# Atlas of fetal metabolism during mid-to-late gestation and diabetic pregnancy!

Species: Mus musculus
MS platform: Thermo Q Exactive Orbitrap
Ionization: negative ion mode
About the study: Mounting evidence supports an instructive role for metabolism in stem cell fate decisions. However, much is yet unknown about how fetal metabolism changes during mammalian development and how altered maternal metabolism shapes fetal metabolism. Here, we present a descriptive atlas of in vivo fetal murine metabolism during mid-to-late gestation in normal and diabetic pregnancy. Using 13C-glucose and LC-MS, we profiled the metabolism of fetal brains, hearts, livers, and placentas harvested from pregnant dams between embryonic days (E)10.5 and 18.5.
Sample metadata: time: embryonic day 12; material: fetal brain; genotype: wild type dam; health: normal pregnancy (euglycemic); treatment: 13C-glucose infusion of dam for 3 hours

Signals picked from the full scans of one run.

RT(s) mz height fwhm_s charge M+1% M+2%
1063 180.957 8.4e4 285 - - -
1063 312.010 5.4e4 62 - - -
1063 320.890 1.9e4 80 - - -
1063 94.954 1.8e4 69 - - -
1063 332.872 1.7e4 28 - - -
1063 300.903 1.4e4 188 - - -
1066 182.897 8.3e4 62 - - -
1066 234.944 4.3e4 79 - - -
1066 224.915 4.0e4 76 - - -
1066 306.896 2.7e4 72 - - -
1066 460.842 2.3e4 42 - - -
1066 342.872 2.3e4 38 - - -
1066 316.892 2.1e4 48 - - -
1066 260.923 2.0e4 55 - - -
1066 323.873 1.7e4 31 - - -
1066 344.851 1.4e4 66 - - -
1066 247.911 1.4e4 35 - - -
1066 343.870 1.3e4 21 - - -
1070 246.929 9.5e4 58 1 12 17
1070 244.905 8.8e4 45 - - -
1070 312.901 5.0e4 52 - - -
1070 262.907 3.6e4 55 - - -
1070 426.854 2.5e4 38 - - -
1070 146.965 2.4e4 48 - - -
1070 288.886 2.4e4 45 - - -
1070 482.824 1.7e4 48 - - -
1070 442.830 1.5e4 41 - - -
1073 310.877 8.7e4 34 - - -
1073 328.878 6.0e4 45 - - -
1073 300.916 3.9e4 34 - - -
1073 377.982 3.7e4 45 - - -
1073 352.893 3.6e4 41 - - -
1073 388.863 3.3e4 17 - - -
1073 264.907 3.1e4 38 - - -
1073 370.871 2.9e4 21 - - -
1073 368.867 2.8e4 14 - - -
1073 335.882 2.5e4 24 - - -
1073 448.836 2.5e4 24 - - -
1073 421.849 2.2e4 14 - - -
1073 429.836 2.1e4 14 - - -
1073 382.864 1.9e4 14 - - -
1073 286.921 1.5e4 38 - - -
1076 332.900 6.1e4 48 - - -
1076 344.876 6.1e4 21 - - -
1076 250.920 5.5e4 21 - - -
1076 303.901 5.0e4 28 - - -
1076 394.849 4.6e4 28 - - -
1076 311.890 4.4e4 24 - - -
1076 338.884 3.8e4 17 - - -
1076 434.841 3.2e4 24 - - -
1076 418.865 3.1e4 24 - - -
1076 371.869 3.1e4 14 - - -
1076 105.934 2.9e4 27 - - -
1076 318.887 2.7e4 10 - - -
1076 283.906 2.6e4 17 - - -
1076 258.908 2.6e4 14 - - -
1076 424.852 2.6e4 14 - - -
1076 239.928 2.4e4 14 - - -
1076 378.872 2.1e4 28 - - -
1076 527.811 2.0e4 10 - - -
1076 500.812 2.0e4 17 - - -
1076 417.974 1.5e4 38 - - -
1076 238.912 1.4e4 17 - - -
1080 372.892 8.7e4 31 - - -
1080 291.894 6.8e4 17 - - -
1080 438.863 6.6e4 24 - - -
1080 364.871 6.2e4 21 - - -
1080 409.866 5.8e4 21 - - -
1080 450.840 5.8e4 17 - - -
1080 356.884 5.6e4 21 - - -
1080 373.884 4.9e4 17 - - -
1080 397.858 4.6e4 21 - - -
1080 442.851 4.2e4 17 - - -
1080 389.869 4.1e4 14 - - -
1080 384.875 3.2e4 17 - - -
1080 478.856 3.2e4 27 - - -
1080 363.881 2.6e4 14 - - -
1080 320.902 2.5e4 14 - - -
1080 331.892 2.3e4 24 - - -
1080 406.869 2.0e4 21 - - -
1080 330.879 1.8e4 38 - - -
1080 540.818 1.5e4 17 - - -
1083 182.955 8.3e4 258 - - -
1083 100.991 6.3e4 41 - - -
1083 538.819 5.8e4 21 - - -
1083 336.887 5.3e4 27 - - -
1083 100.979 4.9e4 38 - - -
1083 495.833 4.8e4 21 - - -
1083 505.832 4.8e4 21 - - -
1083 366.884 4.6e4 24 - - -
1083 462.847 4.4e4 24 - - -
1083 558.814 4.2e4 21 - - -
1083 452.851 4.1e4 24 - - -
1083 399.869 4.1e4 17 - - -
1083 515.829 4.0e4 27 - - -
1083 503.822 3.9e4 17 - - -
1083 485.836 3.7e4 17 - - -
1083 295.404 3.7e4 28 - - -
1083 548.814 3.6e4 14 - - -
1083 333.897 3.6e4 24 - - -
